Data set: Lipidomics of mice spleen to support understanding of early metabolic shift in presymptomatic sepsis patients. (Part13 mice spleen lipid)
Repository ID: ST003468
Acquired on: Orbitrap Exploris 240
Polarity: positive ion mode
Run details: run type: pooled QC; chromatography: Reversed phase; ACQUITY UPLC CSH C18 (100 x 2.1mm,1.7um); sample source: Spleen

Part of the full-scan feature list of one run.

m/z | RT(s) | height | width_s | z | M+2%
772.525 | 552 | 7.7e6 | 12 | - | -
734.569 | 553 | 7.4e8 | 10 | 1 | 11
756.551 | 553 | 3.3e7 | 10 | 1 | 14
1468.132 | 553 | 8.2e6 | 7 | 1 | 43
770.605 | 557 | 1.3e7 | 11 | 1 | 13
1106.170 | 569 | 7.4e6 | 12 | - | -
782.567 | 570 | 1.2e7 | 12 | - | -
1104.170 | 571 | 6.9e6 | 11 | - | -
760.585 | 572 | 2.9e8 | 13 | 1 | -
1105.171 | 572 | 8.0e6 | 11 | - | -
202.078 | 572 | 7.9e6 | 11 | 1 | -
818.279 | 574 | 5.6e8 | 9 | 1 | 63
846.311 | 574 | 1.6e7 | 9 | 1 | 62
610.184 | 575 | 4.0e7 | 8 | 1 | 43
926.250 | 575 | 1.8e7 | 12 | 1 | 72
560.501 | 585 | 6.7e6 | 8 | 1 | 12
538.519 | 585 | 1.2e7 | 8 | 1 | 10
520.509 | 585 | 8.0e6 | 8 | 1 | 11
1104.170 | 586 | 9.1e6 | 10 | 1 | 107
832.582 | 588 | 8.2e6 | 9 | 1 | 17
810.601 | 590 | 2.1e8 | 10 | 1 | 15
792.554 | 590 | 3.0e7 | 10 | 1 | 16
786.601 | 592 | 6.4e7 | 11 | 1 | 14
890.283 | 592 | 6.8e6 | 10 | 1 | -
894.187 | 592 | 1.5e8 | 9 | 1 | 77
834.220 | 592 | 6.9e7 | 8 | 1 | 66
922.218 | 592 | 2.5e7 | 10 | 1 | 75
915.116 | 593 | 7.0e6 | 9 | 1 | 84
936.233 | 594 | 1.0e7 | 10 | 1 | 76
950.249 | 594 | 7.8e6 | 10 | 1 | 82
836.616 | 595 | 1.4e7 | 11 | 1 | 17
984.237 | 612 | 4.5e7 | 10 | 1 | 88
1012.268 | 613 | 1.5e7 | 10 | 1 | 88
786.601 | 613 | 9.7e7 | 11 | 1 | 14
812.616 | 617 | 7.6e6 | 16 | 1 | -
1044.204 | 619 | 4.5e7 | 10 | 1 | 96
1100.266 | 619 | 7.9e6 | 10 | 1 | 101
774.253 | 626 | 9.1e7 | 9 | 1 | 60
862.251 | 626 | 1.2e7 | 8 | 1 | 60
834.220 | 628 | 1.8e8 | 11 | - | -
839.217 | 628 | 1.3e7 | 10 | - | -
817.193 | 629 | 1.6e7 | 10 | - | -
818.194 | 629 | 1.4e7 | 10 | - | -
819.192 | 630 | 1.2e7 | 9 | 1 | 26
835.220 | 630 | 1.5e8 | 10 | 1 | 44
965.252 | 630 | 7.2e6 | 12 | - | -
1055.352 | 631 | 5.4e7 | 12 | - | -
1019.217 | 631 | 1.2e7 | 11 | 1 | -
359.028 | 631 | 8.7e6 | 11 | 1 | -
963.251 | 632 | 8.3e6 | 10 | - | -
355.070 | 632 | 8.1e6 | 11 | 1 | 26
998.289 | 632 | 1.7e9 | 12 | 1 | 89
202.078 | 633 | 2.9e7 | 12 | 1 | -
964.251 | 633 | 8.5e6 | 12 | - | -
1054.351 | 634 | 5.3e7 | 12 | - | -
1056.351 | 634 | 5.0e7 | 13 | 1 | 36
1021.216 | 634 | 1.1e7 | 12 | 1 | 44
1000.178 | 634 | 1.0e7 | 12 | 1 | 29
999.181 | 634 | 1.0e7 | 11 | - | -
299.062 | 634 | 7.4e6 | 12 | 1 | -
1027.321 | 634 | 4.5e7 | 14 | 1 | 58
1026.320 | 634 | 4.3e7 | 14 | - | -
1040.334 | 634 | 1.6e7 | 14 | 1 | 79
998.426 | 634 | 1.2e7 | 12 | 1 | 92
768.554 | 635 | 7.6e7 | 10 | 1 | 13
736.543 | 637 | 2.0e8 | 9 | 1 | 13
764.574 | 637 | 1.0e7 | 8 | 1 | -
663.454 | 637 | 5.0e7 | 10 | 1 | 11
680.480 | 637 | 3.5e7 | 10 | 1 | 12
708.512 | 637 | 2.6e7 | 9 | 1 | 13
1398.990 | 637 | 6.7e6 | 8 | 1 | 45
722.528 | 638 | 1.2e7 | 10 | 1 | -
685.435 | 639 | 7.1e6 | 8 | 1 | -
984.237 | 645 | 3.7e7 | 10 | 1 | 84
834.220 | 658 | 2.0e7 | 11 | 1 | 67
720.590 | 659 | 2.3e7 | 14 | 1 | 12
744.554 | 662 | 9.9e6 | 11 | 1 | 13
812.616 | 663 | 7.8e6 | 12 | 1 | 15
752.559 | 666 | 1.1e7 | 11 | 1 | 13
776.559 | 668 | 6.8e6 | 11 | 1 | -
746.606 | 672 | 3.5e7 | 14 | 1 | 13
1044.204 | 675 | 1.9e7 | 26 | 1 | 94
834.220 | 689 | 7.4e7 | 11 | 1 | 68
712.289 | 689 | 1.3e7 | 10 | 1 | 48
1044.204 | 710 | 1.3e7 | 17 | 1 | 95
752.559 | 722 | 1.5e7 | 12 | 1 | 12
984.237 | 730 | 2.7e7 | 12 | 1 | 88
1012.267 | 731 | 9.8e6 | 12 | 1 | 90
908.239 | 733 | 7.9e6 | 12 | 1 | 77
762.601 | 735 | 1.8e7 | 14 | 1 | 13
1044.204 | 735 | 1.3e7 | 13 | 1 | 94
684.203 | 739 | 3.5e7 | 11 | 1 | 51
668.263 | 754 | 7.0e6 | 10 | 1 | 42
920.329 | 755 | 2.0e7 | 10 | 1 | 69
892.298 | 756 | 4.1e8 | 12 | 1 | 71
948.361 | 757 | 9.2e6 | 12 | 1 | 71
811.669 | 759 | 1.5e7 | 13 | 1 | 16
789.619 | 760 | 8.0e6 | 27 | 1 | -
788.616 | 762 | 1.6e7 | 27 | - | -
908.238 | 762 | 3.2e7 | 10 | 1 | 76
1013.269 | 768 | 1.4e7 | 12 | 1 | 54
1040.299 | 769 | 1.3e7 | 14 | 1 | 89
796.585 | 775 | 6.6e6 | 14 | 1 | 17
984.237 | 784 | 6.6e7 | 7 | 1 | 84
1012.267 | 785 | 1.3e7 | 8 | - | -
908.239 | 787 | 8.2e6 | 6 | 1 | 74
774.253 | 789 | 7.9e7 | 3 | 1 | 62
667.177 | 790 | 2.9e7 | 3 | 1 | 45
757.227 | 790 | 2.2e7 | 3 | 1 | 49
1102.265 | 790 | 7.3e6 | 8 | - | -
1128.370 | 792 | 1.1e8 | 5 | 1 | 94
1100.337 | 792 | 5.1e7 | 5 | 1 | 102
355.070 | 792 | 1.3e7 | 5 | 1 | 26
1037.269 | 792 | 1.2e7 | 5 | 1 | 76
1099.321 | 792 | 7.3e6 | 5 | - | -
1072.308 | 792 | 2.9e9 | 5 | 1 | 101
202.078 | 792 | 4.6e7 | 4 | 1 | -
1114.352 | 792 | 2.4e7 | 5 | 1 | 96
1093.236 | 792 | 1.7e7 | 4 | 1 | 106
359.028 | 792 | 1.6e7 | 4 | 1 | 16
299.062 | 792 | 1.0e7 | 5 | 1 | -
203.086 | 792 | 1.0e7 | 4 | - | -
268.978 | 792 | 8.4e6 | 5 | - | -
285.010 | 792 | 7.4e6 | 5 | - | -
1073.187 | 793 | 1.7e7 | 5 | 1 | 65
968.211 | 794 | 1.3e7 | 5 | - | -
969.208 | 794 | 1.3e7 | 4 | 1 | 30
967.211 | 794 | 1.1e7 | 4 | - | -
1041.301 | 794 | 4.1e7 | 3 | 1 | 50
1040.300 | 794 | 3.7e7 | 4 | - | -
746.569 | 794 | 1.2e7 | 5 | 1 | -
848.272 | 795 | 1.6e8 | 3 | 1 | 69
1058.254 | 795 | 1.1e7 | 8 | 1 | 98
636.556 | 795 | 9.4e6 | 4 | 1 | -
1012.267 | 795 | 7.4e6 | 8 | 1 | 103
774.253 | 798 | 1.3e7 | 4 | 1 | 59
984.237 | 799 | 7.6e7 | 8 | 1 | 86
536.613 | 800 | 8.6e6 | 4 | 1 | 8
908.239 | 803 | 2.6e7 | 3 | 1 | 78
1072.234 | 803 | 8.7e6 | 6 | 1 | 97
1044.204 | 805 | 5.1e7 | 6 | 1 | 95
1134.254 | 805 | 4.0e7 | 6 | 1 | 107
1100.267 | 805 | 2.6e7 | 6 | 1 | 104
1192.316 | 805 | 1.6e7 | 5 | 1 | 41
758.222 | 805 | 1.2e7 | 3 | 1 | 60
1194.221 | 805 | 1.6e7 | 19 | 1 | 99
1190.316 | 805 | 1.5e7 | 5 | - | -
748.621 | 805 | 8.6e6 | 5 | 1 | 13
1086.250 | 805 | 7.3e6 | 6 | 1 | 92
744.206 | 806 | 1.3e7 | 3 | 1 | 60
780.590 | 806 | 1.1e7 | 4 | 1 | 17
1252.283 | 806 | 7.8e6 | 31 | - | -
924.270 | 807 | 2.4e7 | 3 | 1 | 75
848.272 | 809 | 6.9e6 | 7 | - | -
786.307 | 810 | 5.0e7 | 3 | 1 | 53
991.186 | 810 | 1.0e7 | 5 | 1 | 36
984.237 | 810 | 1.6e8 | 4 | 1 | 88
1040.298 | 810 | 4.1e7 | 4 | 1 | 91
1012.267 | 810 | 1.8e7 | 5 | 1 | 87
1026.283 | 810 | 1.3e7 | 5 | 1 | 86
967.212 | 810 | 9.1e6 | 4 | 1 | 91
990.190 | 810 | 9.0e6 | 5 | - | -
1005.166 | 810 | 7.1e6 | 5 | 1 | 87
989.187 | 810 | 6.8e6 | 5 | - | -
862.287 | 812 | 7.1e6 | 3 | 1 | 62
924.270 | 813 | 1.3e8 | 3 | 1 | 79
952.301 | 813 | 1.3e7 | 3 | 1 | 84
817.193 | 813 | 8.4e6 | 3 | 1 | 67
966.317 | 815 | 1.1e9 | 3 | 1 | 85
1022.379 | 815 | 3.2e7 | 3 | 1 | 79
994.348 | 815 | 1.7e7 | 3 | 1 | 75
1008.360 | 815 | 8.9e6 | 3 | - | -
967.214 | 815 | 6.8e6 | 2 | - | -
982.257 | 816 | 6.0e7 | 4 | - | -
983.258 | 816 | 6.0e7 | 3 | - | -
1038.319 | 816 | 1.4e7 | 3 | 1 | -
892.297 | 816 | 1.3e7 | 3 | 1 | 57
1202.389 | 817 | 1.2e8 | 5 | 1 | 104
202.078 | 817 | 4.2e7 | 5 | 1 | -
1188.369 | 817 | 1.9e7 | 5 | 1 | 93
1147.495 | 817 | 1.8e7 | 4 | 1 | 63
1167.255 | 817 | 1.2e7 | 4 | 1 | -
1111.290 | 817 | 1.0e7 | 3 | 1 | 87
1149.192 | 817 | 9.9e6 | 4 | - | -
299.062 | 817 | 8.5e6 | 5 | 1 | -
203.086 | 817 | 7.5e6 | 5 | - | -
1146.327 | 818 | 2.3e9 | 4 | 1 | -
1147.159 | 818 | 1.8e7 | 4 | 1 | 68
835.666 | 818 | 1.3e7 | 4 | 1 | 20
359.029 | 818 | 1.2e7 | 5 | 1 | -
355.070 | 818 | 1.0e7 | 5 | 1 | 23
1147.112 | 818 | 7.3e6 | 4 | - | -
1149.460 | 818 | 7.2e6 | 3 | - | -
813.684 | 818 | 9.7e7 | 5 | 1 | 17
1174.357 | 818 | 2.5e7 | 5 | 1 | 104
1250.283 | 819 | 7.2e6 | 7 | 1 | -
787.669 | 819 | 3.9e7 | 5 | 1 | 13
758.222 | 820 | 8.3e7 | 3 | 1 | 56
1134.255 | 820 | 4.3e7 | 5 | 1 | 100
924.270 | 820 | 3.7e7 | 5 | 1 | 74
1190.310 | 820 | 2.3e7 | 4 | 1 | -
814.284 | 820 | 8.7e6 | 3 | 1 | 58
591.496 | 821 | 1.3e7 | 3 | 1 | -
1132.273 | 821 | 1.1e7 | 3 | 1 | -
684.239 | 821 | 1.0e7 | 3 | 1 | 46
742.281 | 822 | 2.5e7 | 3 | 1 | 55
1386.193 | 823 | 1.3e7 | 6 | 1 | -
1442.256 | 823 | 8.2e6 | 5 | 1 | -
922.291 | 825 | 1.6e8 | 3 | 1 | 80
1352.206 | 825 | 1.9e7 | 3 | 1 | -
1296.144 | 825 | 1.6e7 | 3 | 1 | -
662.572 | 825 | 1.1e7 | 4 | 1 | 12
925.272 | 827 | 9.4e7 | 3 | 1 | 49
980.333 | 827 | 1.2e7 | 3 | 1 | 79
952.302 | 827 | 1.0e7 | 4 | 1 | 68
889.233 | 827 | 6.6e6 | 4 | 1 | 85
1058.256 | 829 | 9.3e6 | 6 | 1 | 104
1086.160 | 831 | 1.2e7 | 3 | 1 | 100
1236.177 | 831 | 5.8e7 | 8 | 1 | -
1176.210 | 831 | 5.7e7 | 5 | 1 | -
1074.287 | 831 | 3.0e7 | 3 | 1 | 94
1233.273 | 831 | 2.9e7 | 5 | 1 | 70
1292.239 | 831 | 2.8e7 | 4 | 1 | -
1232.273 | 831 | 2.3e7 | 5 | - | -
1264.206 | 831 | 7.5e6 | 5 | 1 | 77
810.682 | 832 | 2.1e7 | 4 | 1 | 18
832.663 | 832 | 1.3e7 | 4 | 1 | 15
815.700 | 832 | 7.3e6 | 5 | 1 | 18
1445.383 | 832 | 8.6e6 | 3 | 1 | 87
1026.193 | 833 | 9.1e7 | 3 | 1 | 93
784.666 | 833 | 7.5e6 | 4 | 1 | 19
646.613 | 834 | 1.7e7 | 4 | 1 | 14
668.595 | 834 | 8.3e6 | 3 | 1 | -
1220.346 | 836 | 1.8e9 | 3 | 1 | -
1277.409 | 836 | 1.3e8 | 4 | 1 | 84
1276.408 | 836 | 1.0e8 | 4 | - | -
202.078 | 836 | 3.2e7 | 6 | 1 | -
1075.288 | 836 | 2.9e7 | 4 | - | -
1248.373 | 836 | 2.3e7 | 4 | 1 | 109
1262.385 | 836 | 1.6e7 | 5 | 1 | 103
1241.274 | 836 | 1.4e7 | 3 | 1 | -
1222.200 | 836 | 1.3e7 | 3 | 1 | 49
1186.310 | 836 | 1.0e7 | 3 | 1 | 48
1078.284 | 836 | 9.9e6 | 5 | - | -
1185.308 | 836 | 7.0e6 | 3 | - | -
203.086 | 836 | 6.9e6 | 6 | - | -
1221.532 | 837 | 1.2e7 | 4 | 1 | 78
1116.243 | 837 | 8.1e6 | 3 | 1 | 87
359.028 | 837 | 7.2e6 | 6 | 1 | 18
1136.253 | 838 | 1.8e7 | 5 | - | -
1190.315 | 838 | 1.5e7 | 5 | 1 | -
1138.252 | 838 | 8.0e6 | 5 | 1 | -
1040.336 | 839 | 7.6e8 | 3 | 1 | 91
1237.178 | 839 | 2.1e7 | 3 | 1 | 73
1292.239 | 839 | 1.9e7 | 3 | 1 | -
1236.177 | 839 | 1.6e7 | 4 | - | -
1384.288 | 839 | 1.3e7 | 5 | - | -
1382.289 | 839 | 8.8e6 | 5 | - | -
1082.377 | 839 | 7.2e6 | 3 | 1 | 60
1096.399 | 840 | 2.6e7 | 3 | 1 | 100
1068.366 | 840 | 1.4e7 | 3 | 1 | 82
1444.257 | 840 | 8.5e6 | 5 | 1 | 60
818.225 | 840 | 7.1e6 | 3 | - | -
1056.276 | 840 | 3.2e7 | 4 | 1 | 103
1113.340 | 840 | 8.2e6 | 3 | 1 | -
1112.339 | 840 | 7.3e6 | 3 | - | -
860.326 | 841 | 4.1e7 | 3 | 1 | 65
1176.210 | 842 | 1.6e8 | 4 | 1 | -
1232.273 | 842 | 4.4e7 | 4 | 1 | -
1204.239 | 842 | 1.0e7 | 5 | 1 | 82
1218.256 | 842 | 8.6e6 | 4 | 1 | 97
1074.287 | 843 | 3.1e7 | 5 | 1 | 98
1130.349 | 843 | 1.4e7 | 5 | 1 | 106
1208.302 | 843 | 7.0e6 | 4 | 1 | -
1116.243 | 847 | 1.2e8 | 4 | 1 | 109
1172.306 | 847 | 2.4e7 | 3 | 1 | 110
1327.228 | 847 | 2.4e7 | 10 | 1 | 82
736.543 | 847 | 1.9e7 | 35 | 1 | -
1326.227 | 847 | 1.8e7 | 17 | - | -
1144.273 | 847 | 7.6e6 | 3 | 1 | 93
996.310 | 848 | 8.4e7 | 3 | 1 | 89
1206.299 | 848 | 1.0e7 | 3 | 1 | -
1176.210 | 850 | 9.1e7 | 3 | 1 | -
1232.273 | 850 | 3.0e7 | 4 | 1 | -
832.241 | 851 | 4.1e7 | 3 | 1 | 67
1225.301 | 851 | 8.9e6 | 8 | 1 | 78
966.226 | 851 | 3.5e7 | 3 | 1 | 86
816.300 | 852 | 1.3e7 | 4 | 1 | 50
1296.203 | 853 | 8.9e6 | 4 | 1 | 42
1294.365 | 853 | 1.2e9 | 4 | 1 | -
1350.427 | 853 | 1.0e8 | 4 | 1 | -
202.078 | 853 | 2.3e7 | 4 | 1 | -
1322.397 | 853 | 2.1e7 | 4 | 1 | -
1336.403 | 853 | 1.4e7 | 5 | 1 | -
1315.293 | 853 | 1.1e7 | 3 | 1 | -
1296.566 | 853 | 1.0e7 | 3 | 1 | 48
1294.566 | 853 | 8.6e6 | 4 | - | -
1294.164 | 853 | 7.9e6 | 4 | 1 | -
815.700 | 855 | 2.5e7 | 4 | 1 | 15
619.527 | 856 | 2.4e7 | 3 | 1 | 8
614.572 | 856 | 1.8e7 | 3 | 1 | 8
1216.065 | 856 | 1.3e7 | 3 | 1 | 38
579.535 | 856 | 8.3e6 | 3 | 1 | -
647.459 | 857 | 7.3e6 | 4 | 1 | -
1056.275 | 858 | 3.2e7 | 5 | 1 | 92
1114.355 | 859 | 5.7e8 | 4 | 1 | 104
1170.417 | 859 | 3.6e7 | 3 | 1 | 106
1156.393 | 859 | 6.6e6 | 4 | 1 | 85
1142.385 | 860 | 1.5e7 | 4 | 1 | 92
1130.295 | 860 | 1.9e7 | 3 | 1 | 109
648.629 | 864 | 3.6e7 | 4 | 1 | 13
670.611 | 864 | 2.1e7 | 4 | 1 | 14
630.618 | 864 | 9.5e6 | 4 | 1 | 13
721.718 | 864 | 9.1e6 | 4 | 1 | 18
934.345 | 866 | 4.0e7 | 3 | 1 | 75
1266.261 | 866 | 1.9e7 | 16 | 1 | -
812.697 | 866 | 1.0e7 | 4 | 1 | 19
1385.288 | 866 | 9.1e6 | 27 | - | -
622.613 | 866 | 7.4e6 | 3 | 1 | 10
1207.294 | 866 | 1.3e7 | 5 | 1 | 74
1206.293 | 866 | 1.1e7 | 8 | - | -
1383.290 | 866 | 9.9e6 | 27 | - | -
1368.384 | 868 | 8.1e8 | 4 | 1 | -
1424.446 | 868 | 7.8e7 | 5 | 1 | -
1056.276 | 868 | 1.5e7 | 5 | 1 | 95
1396.410 | 868 | 1.4e7 | 5 | 1 | -
1410.422 | 868 | 9.6e6 | 4 | 1 | -
1390.312 | 868 | 8.1e6 | 3 | 1 | 97
1369.603 | 868 | 7.5e6 | 4 | 1 | 81
1070.328 | 868 | 3.2e7 | 4 | 1 | 103
202.078 | 868 | 9.0e6 | 5 | 1 | -
906.259 | 874 | 2.5e7 | 3 | 1 | 74
1322.323 | 875 | 9.2e6 | 18 | 1 | -
1188.373 | 876 | 4.1e8 | 3 | 1 | -
1244.436 | 876 | 3.3e7 | 3 | 1 | -
202.078 | 876 | 1.4e7 | 4 | 1 | -
890.319 | 876 | 1.0e7 | 4 | 1 | 75
1217.404 | 876 | 7.8e6 | 3 | 1 | 58
1206.303 | 878 | 1.9e7 | 4 | 1 | 81
1204.314 | 878 | 1.1e7 | 3 | 1 | -
1262.369 | 878 | 7.3e6 | 4 | 1 | 88
1442.403 | 881 | 4.5e8 | 4 | 1 | -
1498.465 | 881 | 1.1e7 | 5 | 1 | -
1145.348 | 885 | 2.8e7 | 4 | 1 | 68
1144.347 | 885 | 2.4e7 | 4 | - | -
1008.364 | 886 | 2.7e7 | 3 | 1 | 89
642.603 | 887 | 9.6e6 | 4 | 1 | 10
647.559 | 888 | 1.3e7 | 4 | 1 | 10
1460.232 | 888 | 1.2e7 | 11 | - | -
1209.292 | 890 | 7.8e6 | 5 | 1 | 29
1262.393 | 892 | 2.7e8 | 3 | 1 | -
1318.455 | 892 | 3.1e7 | 3 | 1 | -
1461.231 | 892 | 9.5e6 | 11 | 1 | 45
202.078 | 892 | 8.0e6 | 3 | 1 | -
1458.232 | 892 | 7.3e6 | 10 | 1 | -
1322.323 | 892 | 7.2e6 | 6 | 1 | -
980.278 | 894 | 1.1e7 | 4 | 1 | 85
650.645 | 895 | 7.0e6 | 4 | 1 | 13
772.685 | 897 | 1.8e7 | 13 | 1 | 16
699.596 | 897 | 1.8e7 | 7 | 1 | 13
1308.216 | 897 | 1.3e7 | 5 | 1 | -
721.578 | 897 | 9.0e6 | 8 | 1 | 15
1218.366 | 900 | 1.4e7 | 4 | 1 | -
1082.383 | 903 | 2.0e7 | 4 | 1 | 99
1336.411 | 905 | 1.5e8 | 3 | 1 | -
1392.474 | 905 | 1.8e7 | 3 | 1 | -
812.655 | 906 | 1.7e7 | 4 | 1 | 20
1054.297 | 911 | 9.1e6 | 3 | 1 | 99
1292.385 | 913 | 7.2e6 | 4 | 1 | -
1410.431 | 917 | 9.8e7 | 3 | 1 | -
1466.492 | 917 | 1.3e7 | 3 | 1 | -
1156.401 | 919 | 1.5e7 | 4 | 1 | 104
878.256 | 926 | 6.7e6 | 3 | 2 | -
1484.449 | 929 | 4.4e7 | 3 | 1 | -
1230.420 | 932 | 8.4e6 | 3 | 1 | -
915.266 | 935 | 1.2e7 | 3 | 2 | -
952.275 | 944 | 1.4e7 | 3 | 2 | -
989.285 | 953 | 1.3e7 | 3 | 2 | -
700.628 | 956 | 7.0e6 | 10 | 1 | 14
1026.294 | 961 | 9.4e6 | 3 | 2 | -
1063.303 | 968 | 6.6e6 | 3 | 2 | -
872.770 | 970 | 8.5e6 | 5 | 1 | 22
898.786 | 971 | 7.2e6 | 4 | 1 | 32
829.798 | 983 | 1.4e7 | 4 | 1 | 17
834.754 | 983 | 6.7e6 | 4 | 1 | 14
874.786 | 986 | 1.2e7 | 5 | 1 | 24
900.802 | 987 | 7.5e6 | 4 | 1 | -
